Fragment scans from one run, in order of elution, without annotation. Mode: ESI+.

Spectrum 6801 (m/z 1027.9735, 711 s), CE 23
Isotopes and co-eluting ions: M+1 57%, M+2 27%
m/z: 380.3527, int: 3.1; m/z: 644.5969, int: 100.0; m/z: 645.6000, int: 6.3; m/z: 662.6081, int: 1.8

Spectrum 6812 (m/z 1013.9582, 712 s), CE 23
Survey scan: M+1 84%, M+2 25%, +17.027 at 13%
m/z: 120.0568, int: 1.4; m/z: 141.0887, int: 1.1; m/z: 184.0739, int: 1.2; m/z: 286.1462, int: 1.1; m/z: 304.0752, int: 1.4; m/z: 362.3423, int: 1.4; m/z: 380.3521, int: 3.0; m/z: 388.8356, int: 1.5; m/z: 489.9491, int: 1.2; m/z: 644.5967, int: 100.0; m/z: 645.6033, int: 4.9; m/z: 834.9553, int: 1.6; m/z: 887.6632, int: 1.4; m/z: 903.7408, int: 4.2

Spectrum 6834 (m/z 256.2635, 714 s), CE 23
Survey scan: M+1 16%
m/z: 256.2632, int: 100.0

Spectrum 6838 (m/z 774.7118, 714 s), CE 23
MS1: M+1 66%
m/z: 102.1277, int: 100.0; m/z: 184.0735, int: 40.3; m/z: 285.2110, int: 23.1; m/z: 661.0660, int: 24.0

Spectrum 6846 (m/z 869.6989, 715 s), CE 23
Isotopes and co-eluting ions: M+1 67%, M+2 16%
m/z: 366.8832, int: 3.0; m/z: 467.8649, int: 2.9; m/z: 490.0982, int: 3.1; m/z: 504.3418, int: 2.9; m/z: 758.8334, int: 3.3; m/z: 869.6920, int: 100.0

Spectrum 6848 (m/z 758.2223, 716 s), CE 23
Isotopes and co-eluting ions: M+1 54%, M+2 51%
m/z: 149.0451, int: 10.8; m/z: 184.0735, int: 21.5; m/z: 221.0850, int: 15.1; m/z: 225.0432, int: 13.7; m/z: 239.0953, int: 16.2; m/z: 281.0507, int: 40.6; m/z: 295.1038, int: 9.3; m/z: 299.0616, int: 100.0; m/z: 341.0184, int: 16.5; m/z: 355.0700, int: 37.2; m/z: 359.0287, int: 33.1; m/z: 415.0360, int: 44.7; m/z: 429.0885, int: 68.9; m/z: 461.3300, int: 14.0; m/z: 475.0060, int: 8.4; m/z: 503.1069, int: 70.1; m/z: 715.6268, int: 29.4; m/z: 716.6306, int: 21.2

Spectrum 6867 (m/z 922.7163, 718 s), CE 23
m/z: 102.1277, int: 27.8; m/z: 103.1311, int: 4.0; m/z: 159.1165, int: 1.5; m/z: 209.1317, int: 1.6; m/z: 239.2373, int: 1.8; m/z: 265.2525, int: 1.9; m/z: 293.2272, int: 3.0; m/z: 311.2369, int: 4.1; m/z: 313.2732, int: 2.8; m/z: 339.2910, int: 1.5; m/z: 577.5186, int: 59.7; m/z: 597.4800, int: 1.6; m/z: 623.5018, int: 14.7; m/z: 649.5187, int: 14.7; m/z: 853.7277, int: 5.1; m/z: 854.7286, int: 100.0; m/z: 855.7306, int: 3.6; m/z: 905.7599, int: 1.6

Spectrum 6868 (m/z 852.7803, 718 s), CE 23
m/z: 550.4899, int: 6.2; m/z: 551.4999, int: 27.5; m/z: 552.4990, int: 32.4; m/z: 553.5071, int: 40.7; m/z: 554.5122, int: 42.4; m/z: 555.5148, int: 25.4; m/z: 565.5168, int: 8.4; m/z: 571.4688, int: 10.0; m/z: 573.4833, int: 23.1; m/z: 575.5035, int: 24.6; m/z: 576.5064, int: 32.6; m/z: 577.5094, int: 76.4; m/z: 578.5129, int: 100.0; m/z: 579.5161, int: 67.0; m/z: 580.5285, int: 11.9; m/z: 597.4848, int: 78.6; m/z: 599.4979, int: 5.8; m/z: 625.5121, int: 5.7

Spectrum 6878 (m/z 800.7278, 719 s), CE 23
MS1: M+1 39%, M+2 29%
m/z: 85.9293, int: 9.8; m/z: 102.1276, int: 100.0; m/z: 171.2144, int: 9.4; m/z: 184.0735, int: 12.4; m/z: 291.9784, int: 11.9; m/z: 366.1048, int: 9.8; m/z: 440.4918, int: 11.1; m/z: 565.2667, int: 11.1; m/z: 630.6802, int: 10.5; m/z: 739.0703, int: 11.0

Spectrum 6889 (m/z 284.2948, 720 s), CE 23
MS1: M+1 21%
m/z: 284.2946, int: 100.0

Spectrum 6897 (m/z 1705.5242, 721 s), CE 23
m/z: 213.6440, int: 23.5; m/z: 232.5774, int: 23.7; m/z: 290.7047, int: 21.1; m/z: 304.2119, int: 23.2; m/z: 326.3665, int: 22.1; m/z: 346.1783, int: 24.0; m/z: 350.3675, int: 21.0; m/z: 544.6905, int: 24.0; m/z: 551.5001, int: 39.6; m/z: 575.5010, int: 100.0; m/z: 577.5205, int: 34.6; m/z: 683.2110, int: 23.1; m/z: 728.9693, int: 20.6

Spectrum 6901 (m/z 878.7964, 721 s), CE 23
m/z: 575.5029, int: 16.3; m/z: 576.5073, int: 27.4; m/z: 577.5104, int: 75.6; m/z: 578.5143, int: 100.0; m/z: 579.5206, int: 90.8; m/z: 580.5283, int: 67.9; m/z: 581.5311, int: 35.9; m/z: 597.4846, int: 42.8; m/z: 599.5004, int: 31.8; m/z: 601.5199, int: 13.7; m/z: 602.5220, int: 22.8; m/z: 603.5252, int: 55.9; m/z: 604.5284, int: 82.1; m/z: 605.5320, int: 52.8; m/z: 606.5421, int: 6.3; m/z: 607.5478, int: 7.0; m/z: 623.5003, int: 41.5; m/z: 861.7737, int: 4.8

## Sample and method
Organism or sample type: Homo sapiens
Acquired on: Thermo Orbitrap Exploris 240
Study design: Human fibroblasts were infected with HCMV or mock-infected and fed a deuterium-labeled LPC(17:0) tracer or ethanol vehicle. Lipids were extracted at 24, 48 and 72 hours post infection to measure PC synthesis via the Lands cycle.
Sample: material: cultured fibroblast cells; treatment: HCMV infection (TB40/E-GFP); time: 72 hours post infection; strain: HFF-hTERT fibroblasts
Dataset: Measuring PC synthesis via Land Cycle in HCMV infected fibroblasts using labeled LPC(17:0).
